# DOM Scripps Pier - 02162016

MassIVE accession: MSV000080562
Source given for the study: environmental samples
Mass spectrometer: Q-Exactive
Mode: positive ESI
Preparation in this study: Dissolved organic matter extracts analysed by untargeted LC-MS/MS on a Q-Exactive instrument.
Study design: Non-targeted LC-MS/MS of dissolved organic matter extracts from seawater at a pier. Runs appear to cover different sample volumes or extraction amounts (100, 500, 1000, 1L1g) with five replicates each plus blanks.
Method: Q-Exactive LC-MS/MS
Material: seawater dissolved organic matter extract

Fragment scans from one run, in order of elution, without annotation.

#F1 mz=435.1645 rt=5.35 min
119.0853	7;
121.0652	6;
135.0796	6;
171.1167	7;
325.1462	8;
353.1764	7;
371.1512	10;
371.1918	6;
373.1643	7;
389.1575	8;
399.1419	16;
417.1502	14;
417.1964	7;
435.1617	100

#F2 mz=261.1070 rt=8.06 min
122.9645	5;
123.1170	5;
125.0967	6;
149.0973	5;
159.1170	6;
197.1325	8;
215.1067	7;
215.1433	9;
228.9863	7;
243.1017	11;
243.1376	10;
261.1077	100
